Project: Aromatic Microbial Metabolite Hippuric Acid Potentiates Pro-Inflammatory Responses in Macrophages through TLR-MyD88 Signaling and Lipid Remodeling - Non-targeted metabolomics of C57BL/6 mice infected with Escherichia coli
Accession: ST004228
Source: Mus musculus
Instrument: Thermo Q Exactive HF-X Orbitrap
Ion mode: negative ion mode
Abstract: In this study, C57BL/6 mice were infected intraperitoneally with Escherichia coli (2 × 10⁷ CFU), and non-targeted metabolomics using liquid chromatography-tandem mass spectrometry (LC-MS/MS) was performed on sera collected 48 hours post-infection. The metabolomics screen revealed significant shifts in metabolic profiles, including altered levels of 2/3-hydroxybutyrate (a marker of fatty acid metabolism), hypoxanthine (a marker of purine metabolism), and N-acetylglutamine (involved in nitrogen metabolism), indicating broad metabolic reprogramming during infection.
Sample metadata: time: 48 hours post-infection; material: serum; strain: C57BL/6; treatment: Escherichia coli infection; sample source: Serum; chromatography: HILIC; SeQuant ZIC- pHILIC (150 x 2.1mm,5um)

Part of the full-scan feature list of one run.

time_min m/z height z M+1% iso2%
22.83 101.0608 1.5e6 - - -
22.83 116.9286 7.9e5 - - -
22.83 96.9698 7.3e5 - - -
22.83 85.0295 6.3e5 - - -
22.85 199.1705 6.5e5 - - -
22.88 89.0245 9.1e5 - - -
22.88 169.0983 6.8e5 - - -
22.92 112.9856 2.4e6 - - -
22.92 115.0765 1.8e6 - - -
22.94 219.1756 4.2e6 - - -
22.94 143.1078 2.3e6 - - -
22.94 91.0221 2.0e6 - - -
22.96 166.0544 4.2e6 - - -
22.96 101.0608 1.4e6 - - -
22.96 169.0983 7.0e5 - - -
23.06 89.0245 9.2e5 - - -
23.08 169.0984 7.0e5 - - -
23.11 76.9701 4.8e5 - - -
23.15 166.0544 4.2e6 - - -
23.21 112.9857 2.4e6 - - -
23.23 96.9698 6.7e5 - - -
23.25 157.1234 2.3e6 - - -
23.25 121.0295 1.8e6 - - -
23.27 112.9856 2.5e6 - - -
23.27 101.0608 1.5e6 - - -
23.27 87.0452 1.4e6 - - -
23.35 84.0091 1.6e6 - - -
23.35 85.0295 6.7e5 - - -
23.38 219.1756 4.1e6 - - -
23.38 138.0197 2.5e6 - - -
23.38 143.1078 2.3e6 - - -
23.38 101.0608 1.4e6 - - -
23.38 166.9937 5.9e5 - - -
23.40 115.0765 1.8e6 - - -
23.40 87.0452 1.4e6 - - -
23.40 129.0921 8.7e5 - - -
23.40 169.0983 7.4e5 - - -
23.40 199.1705 6.7e5 - - -
23.42 96.9698 6.6e5 - - -
23.46 166.0544 4.7e6 - - -
23.46 219.1756 3.8e6 - - -
23.46 138.0197 2.3e6 - - -
23.48 85.0296 6.2e5 - - -
23.56 138.0197 2.4e6 - - -
23.61 157.1235 2.2e6 - - -
23.61 169.0984 7.6e5 - - -
23.67 89.0245 9.5e5 - - -
23.69 96.9698 6.3e5 - - -
23.71 121.0295 1.9e6 - - -
23.71 84.0091 1.6e6 - - -
23.71 101.0608 1.4e6 - - -
23.71 85.0296 6.9e5 - - -
23.73 219.1757 4.0e6 - - -
23.73 91.0221 2.0e6 - - -
23.73 171.1392 1.5e6 - - -
23.73 199.1705 6.6e5 - - -
23.73 76.9701 5.0e5 - - -
23.75 112.9857 2.5e6 - - -
23.77 143.1078 2.3e6 - - -
23.77 100.9856 4.2e5 - - -
23.83 75.0088 1.8e6 - - -
23.83 84.0092 1.5e6 - - -
23.83 101.0608 1.4e6 - - -
23.83 169.0983 8.4e5 - - -
23.88 157.1234 2.3e6 - - -
23.88 96.9698 6.5e5 - - -
23.90 143.1078 2.4e6 - - -
23.90 101.0608 1.4e6 - - -
23.94 138.0197 2.5e6 - - -
23.94 87.0452 1.4e6 - - -
23.96 91.0221 1.9e6 - - -
23.96 85.0296 6.3e5 - - -
23.98 112.9856 2.6e6 - - -
23.98 121.0295 1.8e6 - - -
24.00 227.2019 1.6e6 - - -
24.00 84.0091 1.6e6 - - -
24.00 163.1130 9.3e5 - - -
24.00 102.0560 2.6e5 - - -
24.02 89.0245 9.3e5 - - -
24.04 138.0197 2.5e6 - - -
24.06 101.0608 1.4e6 - - -
24.06 169.0983 8.3e5 - - -
24.06 199.1705 7.0e5 - - -
24.06 96.9698 6.3e5 - - -
24.06 116.9285 6.0e5 - - -
24.08 89.0245 9.8e5 - - -
24.11 112.9856 2.5e6 - - -
24.13 91.0221 1.9e6 - - -
24.13 87.0452 1.4e6 - - -
24.15 75.0088 1.8e6 - - -
24.15 89.0245 9.4e5 - - -
24.15 166.9938 5.2e5 - - -
24.15 213.0155 3.7e5 - - -
24.19 100.9856 4.0e5 - - -
24.21 101.0608 1.4e6 - - -
24.21 96.9698 6.2e5 - - -
24.23 76.9701 5.0e5 - - -
24.27 85.0296 6.8e5 - - -
24.27 85.9997 3.5e5 - - -
24.31 219.1756 3.8e6 - - -
